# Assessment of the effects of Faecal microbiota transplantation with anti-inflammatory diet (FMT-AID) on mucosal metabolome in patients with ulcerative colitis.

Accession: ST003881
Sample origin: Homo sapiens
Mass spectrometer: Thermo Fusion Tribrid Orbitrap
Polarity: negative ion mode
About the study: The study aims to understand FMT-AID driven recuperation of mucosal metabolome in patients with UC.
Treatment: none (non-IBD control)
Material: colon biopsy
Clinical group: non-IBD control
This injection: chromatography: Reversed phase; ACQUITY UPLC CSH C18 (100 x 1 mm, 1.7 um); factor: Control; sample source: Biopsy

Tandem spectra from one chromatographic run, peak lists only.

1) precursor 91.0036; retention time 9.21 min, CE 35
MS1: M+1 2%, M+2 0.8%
-----
86.888/100
52.510/94
51.120/84
69.061/83
68.788/82
-----

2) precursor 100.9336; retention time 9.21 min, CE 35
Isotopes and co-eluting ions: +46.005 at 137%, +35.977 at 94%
-----
63.617/100
63.624/100
66.274/89
67.242/87
54.378/82
56.121/77
-----

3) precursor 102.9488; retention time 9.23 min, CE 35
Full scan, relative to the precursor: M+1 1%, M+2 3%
-----
55.649/100
50.490/94
-----

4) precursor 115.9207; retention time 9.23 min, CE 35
-----
99.925/100
115.920/93
63.168/1
56.583/1
57.876/1
53.143/1
67.990/1
-----

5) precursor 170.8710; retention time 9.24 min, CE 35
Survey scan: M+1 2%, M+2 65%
-----
126.880/100
125.872/6
-----

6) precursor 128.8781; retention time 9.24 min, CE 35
-----
98.938/100
128.877/47
106.595/14
115.573/11
75.341/11
71.544/11
67.849/11
119.756/10
68.297/10
118.525/10
95.352/10
61.055/10
56.725/10
82.546/9
69.346/9
-----

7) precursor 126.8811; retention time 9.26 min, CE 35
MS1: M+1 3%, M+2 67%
-----
126.880/100
68.000/21
103.074/17
-----

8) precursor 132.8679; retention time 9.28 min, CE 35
-----
115.920/100
100.933/52
132.867/34
99.925/18
102.931/12
115.002/3
108.084/3
106.025/3
-----

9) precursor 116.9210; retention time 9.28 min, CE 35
-----
99.925/100
100.925/11
73.029/8
64.062/2
-----

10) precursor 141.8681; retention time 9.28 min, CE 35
-----
61.135/100
64.624/100
101.003/100
59.259/91
71.270/90
138.011/89
109.902/84
-----

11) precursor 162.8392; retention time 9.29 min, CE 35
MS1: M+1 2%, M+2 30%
-----
162.838/100
91.055/2
118.029/1
93.993/1
108.848/1
52.069/1
71.972/1
-----

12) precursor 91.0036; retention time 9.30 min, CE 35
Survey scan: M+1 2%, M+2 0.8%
-----
71.234/100
80.164/91
64.796/88
78.809/88
61.340/83
58.762/81
82.361/81
55.225/71
-----

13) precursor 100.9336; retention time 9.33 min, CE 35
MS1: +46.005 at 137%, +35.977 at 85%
-----
93.107/100
94.905/83
52.997/79
-----

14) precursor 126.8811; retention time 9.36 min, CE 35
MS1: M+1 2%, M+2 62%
-----
126.880/100
87.058/17
121.004/15
-----

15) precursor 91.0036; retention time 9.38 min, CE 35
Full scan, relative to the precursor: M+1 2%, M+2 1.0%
-----
60.292/100
84.620/82
-----

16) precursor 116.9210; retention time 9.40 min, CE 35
-----
99.925/100
100.925/12
73.029/8
85.971/1
-----

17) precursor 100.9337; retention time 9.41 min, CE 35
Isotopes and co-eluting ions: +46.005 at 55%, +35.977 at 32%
-----
91.223/100
74.356/99
89.014/98
56.538/97
79.967/96
78.321/96
65.462/95
50.147/94
65.773/92
59.987/92
62.351/90
-----

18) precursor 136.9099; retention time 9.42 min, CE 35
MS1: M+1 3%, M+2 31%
-----
92.919/100
93.034/73
90.904/41
93.958/6
-----

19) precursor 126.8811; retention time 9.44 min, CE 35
-----
126.880/100
69.964/79
123.148/77
103.073/73
59.001/66
-----

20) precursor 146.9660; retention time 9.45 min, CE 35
-----
61.988/100
102.931/19
102.948/5
102.937/5
100.933/4
146.965/2
69.032/2
61.937/2
-----

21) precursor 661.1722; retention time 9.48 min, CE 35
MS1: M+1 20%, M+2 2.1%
-----
571.173/100
512.159/11
527.183/6
570.169/5
603.162/3
511.155/3
585.155/2
526.177/2
100.933/1
-----

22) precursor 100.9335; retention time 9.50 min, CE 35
-----
100.933/100
97.984/35
80.972/33
85.020/31
-----

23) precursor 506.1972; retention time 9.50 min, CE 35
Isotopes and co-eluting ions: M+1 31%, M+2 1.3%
-----
100.933/100
130.943/56
309.279/3
115.920/2
-----

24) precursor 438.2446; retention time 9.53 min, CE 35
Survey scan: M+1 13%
-----
61.988/100
62.985/3
191.067/1
246.025/1
223.996/1
183.215/1
136.856/1
-----

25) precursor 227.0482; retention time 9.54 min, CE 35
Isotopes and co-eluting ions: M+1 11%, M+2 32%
-----
227.047/100
130.983/28
158.978/28
183.138/13
191.070/13
135.081/11
181.086/9
102.988/9
78.958/6
96.959/4
163.076/4
114.988/4
181.071/4
147.120/3
52.079/3
53.056/3
-----

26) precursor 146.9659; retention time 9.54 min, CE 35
-----
61.988/100
102.931/42
100.933/14
102.937/13
102.948/9
50.005/7
140.869/6
59.057/6
143.963/6
-----

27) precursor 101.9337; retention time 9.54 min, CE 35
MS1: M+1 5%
-----
100.164/100
58.830/94
86.263/86
58.570/85
63.838/81
92.611/79
53.325/77
-----

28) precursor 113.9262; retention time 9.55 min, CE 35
-----
97.931/100
113.926/100
88.085/11
51.059/11
-----

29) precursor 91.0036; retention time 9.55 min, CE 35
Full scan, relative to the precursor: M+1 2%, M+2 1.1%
-----
50.146/100
87.205/98
51.392/94
56.308/83
52.093/82
72.332/80
54.655/79
55.965/78
78.349/73
-----

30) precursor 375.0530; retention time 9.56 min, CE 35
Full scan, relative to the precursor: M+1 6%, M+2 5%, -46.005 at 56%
-----
329.045/100
231.011/22
96.992/22
309.039/18
155.014/16
211.005/14
152.984/13
175.020/13
105.017/13
232.108/7
133.012/6
94.996/5
311.034/5
163.004/5
290.184/4
135.007/4
291.189/4
233.112/4
-----

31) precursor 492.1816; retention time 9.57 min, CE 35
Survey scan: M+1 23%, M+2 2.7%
-----
116.928/100
99.925/3
199.899/2
89.024/2
295.262/1
-----

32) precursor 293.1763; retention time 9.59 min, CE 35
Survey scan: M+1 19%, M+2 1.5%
-----
221.154/100
236.104/66
220.146/45
192.115/6
293.175/6
205.123/5
177.091/4
218.094/2
-----

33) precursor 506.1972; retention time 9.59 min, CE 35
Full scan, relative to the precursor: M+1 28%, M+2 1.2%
-----
100.933/100
130.943/58
309.278/15
115.920/2
-----

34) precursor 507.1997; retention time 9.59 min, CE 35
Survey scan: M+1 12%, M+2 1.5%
-----
100.933/100
130.943/52
101.933/46
131.943/23
310.282/13
309.278/4
115.920/2
279.231/1
-----

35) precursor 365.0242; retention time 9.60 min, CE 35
-----
297.151/100
329.232/20
183.011/17
96.959/9
82.060/7
302.991/6
227.228/6
190.784/6
102.019/6
321.207/6
63.067/5
-----

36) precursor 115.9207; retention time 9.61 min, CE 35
-----
99.925/100
115.920/91
83.930/1
-----

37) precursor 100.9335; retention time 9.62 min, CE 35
-----
100.933/100
78.802/71
67.934/63
59.746/59
82.778/59
52.752/58
-----

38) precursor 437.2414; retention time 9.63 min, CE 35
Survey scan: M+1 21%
-----
61.988/100
152.995/26
391.283/11
78.958/10
269.247/4
196.036/3
157.149/3
391.243/3
145.933/3
319.192/2
106.905/2
94.007/2
-----

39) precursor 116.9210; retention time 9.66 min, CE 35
-----
99.925/100
100.925/13
73.029/2
-----

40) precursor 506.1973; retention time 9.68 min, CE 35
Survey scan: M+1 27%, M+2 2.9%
-----
100.933/100
130.943/52
309.278/29
115.920/2
-----

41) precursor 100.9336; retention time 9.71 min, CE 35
-----
100.933/100
82.601/81
83.930/80
62.747/77
62.454/75
69.168/67
71.692/67
61.120/61
-----

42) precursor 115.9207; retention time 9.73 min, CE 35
-----
99.925/100
115.920/84
83.930/1
-----

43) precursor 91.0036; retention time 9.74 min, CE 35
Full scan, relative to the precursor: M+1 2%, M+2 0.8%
-----
61.170/100
52.445/90
77.051/90
58.722/88
86.306/80
64.019/79
53.139/75
55.761/73
-----

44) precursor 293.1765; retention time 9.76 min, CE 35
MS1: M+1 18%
-----
221.154/100
236.104/66
220.146/42
293.176/14
192.114/8
261.148/8
193.159/7
205.122/5
177.091/4
96.959/3
249.185/3
136.089/3
71.013/3
218.094/2
-----

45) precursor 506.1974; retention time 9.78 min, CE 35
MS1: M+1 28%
-----
100.933/100
130.943/53
309.278/39
115.920/2
-----

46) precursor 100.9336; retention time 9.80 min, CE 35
-----
100.933/100
71.627/83
79.173/80
56.619/78
62.635/75
75.344/74
50.262/74
67.310/73
68.584/68
59.555/67
79.937/65
74.731/61
-----

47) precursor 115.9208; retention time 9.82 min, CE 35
-----
99.925/100
115.920/85
83.930/3
-----

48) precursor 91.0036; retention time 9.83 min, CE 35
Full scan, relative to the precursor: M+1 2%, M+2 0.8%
-----
58.581/100
56.614/97
64.752/87
65.821/86
70.222/85
82.177/84
80.978/81
85.858/81
73.241/73
-----

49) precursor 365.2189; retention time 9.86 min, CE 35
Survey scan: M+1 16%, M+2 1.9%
-----
297.151/100
345.408/15
89.023/13
99.128/13
51.051/11
-----

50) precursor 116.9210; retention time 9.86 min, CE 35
-----
99.925/100
100.925/11
73.029/2
-----

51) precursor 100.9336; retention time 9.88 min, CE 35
-----
76.059/100
71.971/97
59.938/82
51.882/75
50.690/75
-----

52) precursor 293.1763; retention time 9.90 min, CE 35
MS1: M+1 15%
-----
221.153/100
236.104/65
220.146/46
293.176/44
193.159/19
96.959/17
192.114/14
249.185/11
136.088/9
205.122/6
177.091/5
71.013/4
79.957/3
191.070/3
218.093/2
92.026/2
261.148/2
233.153/2
-----

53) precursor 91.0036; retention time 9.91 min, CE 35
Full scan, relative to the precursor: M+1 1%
-----
70.256/100
61.372/99
88.659/85
-----

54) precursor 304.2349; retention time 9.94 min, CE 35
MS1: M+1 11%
-----
304.235/100
260.245/14
206.198/3
286.225/2
205.195/1
232.214/1
259.242/1
83.050/1
302.219/1
-----

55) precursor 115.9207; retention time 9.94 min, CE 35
-----
99.925/100
115.920/95
83.930/2
-----

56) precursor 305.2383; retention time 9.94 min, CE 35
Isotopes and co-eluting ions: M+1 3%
-----
305.238/100
261.249/12
207.202/2
259.242/2
277.179/2
206.199/2
260.245/2
287.228/1
205.195/1
233.218/1
303.223/1
-----

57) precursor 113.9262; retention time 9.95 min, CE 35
-----
97.931/100
113.926/75
108.430/7
78.747/7
67.228/6
93.903/6
84.423/6
68.413/6
50.664/6
92.306/6
79.137/6
-----

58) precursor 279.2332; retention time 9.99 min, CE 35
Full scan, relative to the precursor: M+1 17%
-----
279.232/100
96.959/1
-----

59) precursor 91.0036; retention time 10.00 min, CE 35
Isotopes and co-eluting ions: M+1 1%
-----
59.706/100
58.015/92
68.886/80
50.009/80
70.469/77
-----

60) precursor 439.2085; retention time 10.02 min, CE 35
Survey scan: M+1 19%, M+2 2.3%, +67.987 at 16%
-----
371.218/100
303.231/85
112.985/41
259.242/9
395.142/4
205.195/2
78.958/2
91.912/1
297.242/1
-----

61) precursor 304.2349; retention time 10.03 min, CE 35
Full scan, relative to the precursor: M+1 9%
-----
304.235/100
260.245/14
206.198/3
286.224/1
205.195/1
259.242/1
232.214/1
83.050/1
266.102/1
302.219/1
-----

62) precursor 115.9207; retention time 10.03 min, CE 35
-----
99.925/100
115.920/86
83.930/2
-----

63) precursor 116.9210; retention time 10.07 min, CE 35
-----
99.925/100
100.925/12
-----

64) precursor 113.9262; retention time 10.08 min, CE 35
-----
97.931/100
113.926/84
62.731/5
63.835/4
87.605/4
83.555/4
66.522/4
96.825/4
-----

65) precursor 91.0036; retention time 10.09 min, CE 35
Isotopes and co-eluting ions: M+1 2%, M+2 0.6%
-----
51.670/100
53.338/95
59.249/93
70.570/93
55.134/89
-----

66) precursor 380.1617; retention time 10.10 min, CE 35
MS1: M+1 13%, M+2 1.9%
-----
380.158/100
116.928/58
99.925/37
117.928/33
100.933/18
100.925/12
84.938/11
101.933/10
362.148/10
312.171/7
85.938/6
344.138/6
336.169/6
318.158/4
335.257/1
342.121/1
115.920/1
293.120/1
-----

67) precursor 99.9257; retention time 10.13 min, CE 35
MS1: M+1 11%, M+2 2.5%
-----
99.925/100
58.904/8
74.667/8
53.813/8
69.500/8
77.209/7
-----

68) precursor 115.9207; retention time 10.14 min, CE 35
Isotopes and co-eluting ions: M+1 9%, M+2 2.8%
-----
99.925/100
115.920/88
83.930/1
-----

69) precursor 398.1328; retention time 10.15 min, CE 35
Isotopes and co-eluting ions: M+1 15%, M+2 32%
-----
398.130/100
118.899/66
99.925/30
103.912/27
362.154/26
135.902/17
119.907/16
83.930/5
96.959/3
100.933/2
318.165/2
207.871/2
63.092/2
77.996/2
217.160/1
181.784/1
387.809/1
97.962/1
-----

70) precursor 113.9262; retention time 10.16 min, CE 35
-----
97.931/100
113.925/80
58.930/6
-----

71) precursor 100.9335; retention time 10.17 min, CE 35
-----
100.933/100
71.348/47
54.306/46
85.511/44
62.598/44
56.403/43
95.236/42
93.210/41
82.122/41
-----

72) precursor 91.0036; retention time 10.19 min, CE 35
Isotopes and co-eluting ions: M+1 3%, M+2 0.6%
-----
59.456/100
88.319/94
64.256/91
52.884/82
54.035/78
67.503/77
56.452/77
50.417/76
-----

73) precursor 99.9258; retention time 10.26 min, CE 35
-----
99.925/100
97.670/14
68.645/13
65.568/12
61.073/12
79.257/12
91.655/12
97.700/11
65.000/11
96.771/10
-----

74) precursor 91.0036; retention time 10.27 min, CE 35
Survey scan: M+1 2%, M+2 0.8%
-----
77.406/100
62.344/90
75.973/88
69.414/87
70.649/83
54.642/83
61.756/81
82.367/81
66.644/77
-----
